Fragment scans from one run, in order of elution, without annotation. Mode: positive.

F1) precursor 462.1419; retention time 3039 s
360.024|100 / 342.014|83
430.085|36 / 359.025|33
149.043|24 / 341.013|22
379.816|6 / 119.150|6
150.042|5 / 101.056|5
106.886|5 / 98.960|5
402.308|5 / 322.846|5
105.862|5 / 280.958|5
251.736|4

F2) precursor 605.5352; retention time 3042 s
265.287|100 / 320.286|97
319.306|82 / 264.194|76
263.290|75 / 267.214|63
321.222|59 / 531.539|49
266.233|47 / 530.602|44
268.281|37 / 549.494|33
322.244|29 / 247.225|28
149.097|21 / 246.212|19
343.251|18 / 164.118|18
137.145|17 / 342.292|15
133.031|15 / 341.337|15
302.231|14 / 136.016|14
163.157|14 / 250.208|14
269.248|14 / 193.200|13

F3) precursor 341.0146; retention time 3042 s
324.991|100 / 326.101|16
285.350|13 / 151.164|3
137.108|2 / 249.268|2

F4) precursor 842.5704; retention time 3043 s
787.611|100 / 541.024|41
490.506|39 / 826.088|39
807.727|34 / 517.305|31
685.720|30 / 492.038|16
496.346|11

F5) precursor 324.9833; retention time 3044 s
307.251|100 / 251.206|38
225.010|21 / 264.969|19
259.242|18 / 306.190|16
295.044|13 / 173.123|10
263.267|8 / 255.140|8
233.143|8 / 193.129|6
223.217|5

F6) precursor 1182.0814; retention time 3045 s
701.143|100 / 1165.105|79
601.122|48 / 925.950|29
1163.885|27 / 1106.925|26
899.864|16 / 939.973|13
689.892|10 / 1116.699|10
382.053|9 / 298.677|9
958.791|7 / 791.110|6
1047.239|5 / 440.055|4

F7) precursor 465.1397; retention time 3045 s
362.023|100 / 344.012|72
361.022|33 / 343.011|33
149.043|29 / 360.023|26
342.013|18 / 151.039|18
150.043|13 / 432.082|13
341.005|8 / 171.140|7
408.343|6 / 339.406|6
252.120|6 / 268.845|6
390.461|6 / 252.100|5

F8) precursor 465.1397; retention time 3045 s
448.182|100 / 447.409|43
446.320|27 / 423.426|17
207.231|14 / 421.295|12
404.415|11 / 377.321|10
408.487|9 / 387.294|8
379.391|8 / 383.332|7
211.076|7 / 411.317|7
401.325|7 / 352.368|6
342.116|6 / 201.949|5
193.205|5 / 430.200|5
97.125|5 / 450.526|5
241.010|5 / 263.220|4
257.169|4 / 311.113|4
209.085|3 / 217.273|3

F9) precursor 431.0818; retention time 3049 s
343.002|100 / 320.913|18
342.022|15 / 341.019|14
318.928|8 / 361.084|4
208.928|2

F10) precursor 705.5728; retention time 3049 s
183.981|100 / 184.958|24
687.637|12 / 186.037|8
688.467|2

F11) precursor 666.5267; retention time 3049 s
184.071|100 / 185.075|28
186.076|13 / 666.529|3

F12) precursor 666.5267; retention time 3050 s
184.032|100 / 185.019|42
185.993|15 / 542.649|5
648.698|3

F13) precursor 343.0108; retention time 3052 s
343.012|100 / 326.980|53
325.982|5 / 91.056|1

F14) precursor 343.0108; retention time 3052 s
326.951|100 / 328.263|15
326.081|8 / 282.169|4
268.229|3 / 175.115|3
333.787|3 / 248.211|2
83.898|2

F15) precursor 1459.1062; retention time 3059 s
939.656|100 / 756.615|82
703.620|58 / 770.605|9
717.660|3 / 755.995|3
859.788|2 / 940.470|2

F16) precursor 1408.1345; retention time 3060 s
704.664|100 / 887.746|69
703.705|67 / 705.623|45
888.690|37 / 886.744|34
718.667|5 / 717.682|3
686.712|3 / 889.552|3
719.672|2 / 685.705|2

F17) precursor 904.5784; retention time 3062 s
887.750|100 / 886.722|79
586.634|45 / 761.657|41
502.464|32 / 475.151|27
845.767|22 / 183.974|19
844.780|19 / 868.428|17
510.139|16 / 594.465|15
615.071|14 / 509.394|12
745.858|12 / 710.651|12
772.898|11 / 180.806|11
441.011|10 / 480.304|9
695.899|9 / 341.242|8

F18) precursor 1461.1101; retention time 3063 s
940.643|100 / 757.605|66
756.613|55 / 939.656|53
704.623|45 / 703.581|35
941.634|26 / 758.590|20
705.650|7 / 771.606|6
770.643|6 / 718.671|2
1401.293|2 / 686.755|2
887.837|2

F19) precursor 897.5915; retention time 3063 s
637.707|100 / 640.516|38
815.813|38 / 556.370|36
282.966|34 / 605.442|32
878.925|25 / 679.466|24
554.457|22 / 743.728|22
311.205|19 / 712.530|18
875.971|15 / 564.987|14
615.888|14 / 370.682|14
221.226|12 / 861.790|12
880.098|8 / 770.887|8
838.566|6

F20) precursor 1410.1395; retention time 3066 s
184.071|100 / 185.075|22
186.075|11 / 124.998|5

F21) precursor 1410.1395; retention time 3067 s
705.599|100 / 704.609|78
706.602|73 / 889.687|73
888.697|63 / 890.679|36
887.712|30 / 703.622|29
707.590|24 / 886.763|8
719.701|6 / 718.713|4
720.713|4 / 1392.275|3
721.811|2 / 686.717|2
891.385|2

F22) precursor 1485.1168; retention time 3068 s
965.698|100 / 782.619|88
703.632|57 / 964.690|20
781.641|16 / 963.686|11
780.602|11 / 796.623|9
704.608|9 / 717.639|3

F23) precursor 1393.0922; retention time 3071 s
690.602|100 / 873.633|77
703.620|49 / 704.595|12
717.670|4 / 689.703|4
886.745|3 / 1334.005|3
688.702|2

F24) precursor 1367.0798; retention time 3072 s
664.546|100 / 847.557|75
703.583|54 / 678.596|9
717.544|5 / 886.616|5
685.689|3 / 848.241|3

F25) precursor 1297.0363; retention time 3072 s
184.071|100 / 104.106|38
594.478|11 / 124.998|9
98.983|2

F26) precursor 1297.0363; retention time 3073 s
703.666|100 / 594.552|94
777.681|33 / 806.797|32
608.613|15 / 717.504|6
718.459|5 / 576.518|4
1238.140|4 / 697.651|2

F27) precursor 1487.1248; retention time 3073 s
966.715|100 / 783.640|75
965.745|67 / 782.670|61
704.638|46 / 703.649|41
967.669|33 / 784.624|19
705.639|9 / 797.672|8
796.743|5 / 717.604|3
886.823|3 / 965.046|3
718.635|2 / 798.738|2
685.716|2

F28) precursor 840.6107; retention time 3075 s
655.621|100 / 627.588|96
822.651|83 / 781.544|62
184.056|60 / 782.662|50
653.651|30 / 742.819|25
823.536|19 / 584.538|18
657.681|18 / 512.470|17
698.540|15 / 714.046|15
645.292|14 / 618.523|12
554.444|11 / 779.565|11
546.606|11 / 525.350|10
543.469|10 / 564.617|9
504.436|9 / 808.321|9
628.799|9 / 544.665|9
321.177|8 / 551.528|8

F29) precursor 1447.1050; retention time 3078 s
927.759|100 / 744.615|73
703.574|64 / 782.737|10
664.624|10 / 690.653|10
742.781|6 / 1095.042|6
756.610|5 / 758.642|4
704.510|4 / 757.547|4
665.552|4 / 1094.324|4
926.786|3 / 928.716|3
829.752|3 / 847.843|3
925.649|3 / 1406.362|2
771.730|2 / 677.602|2
678.561|2

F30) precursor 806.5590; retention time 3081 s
184.062|100 / 184.991|22
789.690|11 / 622.555|7
639.262|6 / 693.524|6
746.606|6 / 779.319|5
607.606|5 / 523.427|5
666.991|4 / 389.456|3
413.471|2 / 505.527|2
483.469|2

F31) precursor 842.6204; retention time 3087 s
824.724|100 / 184.068|99
825.658|60 / 520.281|46
782.283|44 / 783.896|41
657.797|40 / 659.481|37
560.234|30 / 744.473|29
760.529|26 / 680.647|25
510.192|24 / 670.010|20
671.449|20 / 424.254|18
635.494|17 / 539.384|15
439.187|15 / 723.475|14
524.667|14 / 600.628|14
545.521|13 / 804.317|13
601.681|13 / 806.477|13
365.191|12 / 533.444|9

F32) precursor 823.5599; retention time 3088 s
764.362|100 / 651.572|49
760.759|48 / 779.457|33
745.559|24 / 734.787|23
638.471|23 / 663.609|17
260.927|16 / 640.621|15
585.318|14 / 524.359|13
184.077|13 / 325.215|12
521.277|10 / 525.587|9
490.139|8 / 759.545|8
799.113|8 / 414.817|5
289.194|4

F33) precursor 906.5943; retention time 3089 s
848.737|100 / 847.630|95
724.490|49 / 846.644|47
502.443|44 / 429.263|36
639.457|35 / 889.680|34
637.437|32 / 889.057|28
388.062|24 / 595.597|22
870.473|21 / 720.612|21
622.266|20 / 248.847|20
355.044|20 / 868.587|19
561.455|19 / 661.657|18
818.542|18 / 819.462|17
481.820|17 / 651.454|17
326.172|16 / 386.034|15
266.998|14 / 383.333|13

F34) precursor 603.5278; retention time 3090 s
341.264|100 / 603.534|80
265.187|72 / 321.321|16
247.238|15 / 529.563|12
313.222|9 / 135.047|6
245.189|5 / 319.225|5
263.224|5 / 163.073|5
149.061|5 / 339.265|4
151.161|3 / 547.587|3
267.283|3 / 395.330|2
303.307|2

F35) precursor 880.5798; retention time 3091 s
821.755|100 / 820.734|87
184.167|66 / 550.309|38
600.379|36 / 770.593|36
507.296|24 / 719.543|23
526.315|22 / 337.366|21
243.285|19 / 502.437|18
594.682|18 / 748.567|15
617.806|14 / 563.418|14
500.235|14 / 638.557|14
845.056|14 / 802.665|13
863.850|13 / 311.210|12
637.476|12 / 849.585|11
761.426|10 / 613.769|9
621.160|9 / 616.724|8

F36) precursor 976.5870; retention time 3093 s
957.837|100 / 907.851|97
782.822|94 / 967.117|74
937.780|70 / 929.774|59
793.883|50 / 349.228|50
553.412|46 / 703.393|46
578.539|42 / 904.092|36
725.628|35 / 756.274|32
888.708|31 / 583.619|30
704.712|29 / 675.852|27
551.496|25 / 961.925|24
647.708|23 / 918.613|20
379.214|20 / 353.347|19
753.303|19 / 871.941|18
828.865|15 / 664.909|14

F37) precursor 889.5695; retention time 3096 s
629.681|100 / 871.714|44
299.005|16 / 704.744|15
804.623|13 / 345.402|12
707.411|12 / 545.548|11
870.770|11 / 769.716|9
853.899|9 / 581.226|8
317.076|8 / 855.070|8
688.661|7 / 547.442|7
647.670|7 / 563.643|6
505.558|6 / 844.677|6
690.598|6 / 845.459|6
725.273|5 / 831.723|5
184.064|5 / 829.515|5
341.228|5 / 349.335|5

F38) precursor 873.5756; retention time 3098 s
184.071|100 / 283.016|65
591.524|13 / 185.075|8
613.554|5 / 514.303|4
682.217|3 / 135.115|3
264.310|3 / 109.100|3
203.049|3 / 192.115|3
715.804|3 / 123.905|3
256.157|3 / 438.509|3
260.292|3 / 708.966|3
144.851|3 / 165.906|3
555.845|3

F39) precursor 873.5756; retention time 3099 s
613.626|100 / 283.119|49
688.735|25 / 591.706|24
873.571|21 / 856.415|20
855.665|15 / 786.638|11
559.689|10 / 687.688|8
815.791|8 / 631.690|7
717.767|6 / 183.937|6
609.332|6 / 775.769|5
814.589|5 / 486.542|4
797.769|4 / 733.491|4
742.592|4 / 284.225|4
683.846|3 / 549.856|3
531.578|3 / 589.343|3
251.205|3 / 757.677|3

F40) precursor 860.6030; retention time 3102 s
184.071|100 / 262.047|22
185.075|17 / 207.997|8
124.998|7 / 120.966|6
603.523|4 / 114.039|4
587.108|4 / 113.029|4
332.289|3 / 708.736|3
633.267|3 / 740.323|3
277.072|3 / 215.933|3
97.126|3 / 263.911|3
746.385|3 / 265.239|3

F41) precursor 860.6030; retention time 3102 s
675.542|100 / 262.109|64
184.096|61 / 801.607|47
673.628|45 / 603.714|44
653.606|37 / 842.633|32
773.619|29 / 824.914|26
762.669|24 / 209.991|22
207.980|22 / 558.458|22
833.361|22 / 778.606|19
477.552|16 / 573.340|16
300.086|13 / 828.303|13
582.567|13 / 846.009|13
757.773|13 / 843.721|12
715.667|12 / 244.279|12
814.564|10 / 492.756|10

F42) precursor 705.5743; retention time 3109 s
184.071|100 / 185.074|26
186.075|10

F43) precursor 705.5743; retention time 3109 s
183.998|100 / 184.971|28
687.538|17 / 186.020|11

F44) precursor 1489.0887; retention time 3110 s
782.563|100 / 706.565|78
783.567|38 / 707.562|25
796.618|14 / 720.559|11
965.699|6 / 1429.152|5
797.646|4 / 889.608|4
1430.050|3 / 705.924|3
721.659|3 / 744.558|3
890.739|2 / 966.708|2

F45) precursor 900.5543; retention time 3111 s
706.703|100 / 882.616|31
640.701|31 / 618.734|14
283.003|14 / 639.696|13
184.091|9 / 868.485|9
715.928|8 / 504.028|7
883.779|7 / 783.740|6
864.731|6 / 720.625|6
878.479|6 / 687.667|5
603.616|5 / 845.750|5
532.725|4 / 658.578|4
891.800|4 / 602.826|4
841.776|4 / 576.345|4
840.657|4 / 378.354|4
617.620|4 / 873.567|4

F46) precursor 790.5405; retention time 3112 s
605.519|100 / 183.980|49
772.684|41 / 604.632|14
731.594|12 / 603.652|8
649.655|7 / 734.392|7
610.621|4 / 589.691|4
184.957|3 / 506.619|3
590.650|3 / 572.192|3
660.618|2 / 533.482|2
628.837|2 / 534.357|2

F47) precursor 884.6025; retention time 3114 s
627.699|100 / 783.651|65
258.074|46 / 184.053|30
866.967|16 / 866.005|12
852.732|10 / 699.820|9
867.684|8 / 494.364|8
848.712|8 / 722.567|7
825.630|7 / 782.626|7
624.813|6 / 761.744|5
676.204|5 / 604.636|5
514.612|5 / 695.580|4
826.662|4 / 616.707|4
654.645|4 / 710.820|4
618.705|3 / 522.471|3
519.376|3 / 613.648|3

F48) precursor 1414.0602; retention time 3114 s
707.574|100 / 706.586|84
708.577|28 / 721.593|15
720.603|11 / 890.654|6
889.658|5 / 1354.037|4
722.601|4 / 1355.005|3
891.751|3

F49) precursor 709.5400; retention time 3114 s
184.071|100 / 185.075|36
186.075|28 / 187.079|4
124.998|3

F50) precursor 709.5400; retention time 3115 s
183.969|100 / 184.985|40
186.002|33 / 187.026|7
470.319|3 / 691.649|2

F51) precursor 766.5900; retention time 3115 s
707.590|100 / 631.554|56
184.027|52 / 668.485|21
583.485|19 / 263.230|18
265.331|18 / 401.326|17
625.561|17 / 711.505|17
293.274|16 / 747.967|12
749.627|11 / 247.287|11
731.361|9 / 219.093|9
331.252|8 / 626.891|8
419.134|7 / 345.418|7
748.774|7 / 500.228|6
503.359|6 / 323.362|6
447.324|5 / 665.434|5
548.449|5 / 303.092|5

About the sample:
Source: Homo sapiens
Instrument: LTQ Orbitrap Velos
Preparation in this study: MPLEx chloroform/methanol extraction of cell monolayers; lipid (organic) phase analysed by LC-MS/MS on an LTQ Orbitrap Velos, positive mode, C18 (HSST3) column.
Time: 12 h
Extract: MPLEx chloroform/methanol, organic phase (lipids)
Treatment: pandemic H1N1 influenza virus (Cal04)
Method: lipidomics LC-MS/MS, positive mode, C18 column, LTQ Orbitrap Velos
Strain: Calu-3
Material: cultured lung cells, lipid extract
Project: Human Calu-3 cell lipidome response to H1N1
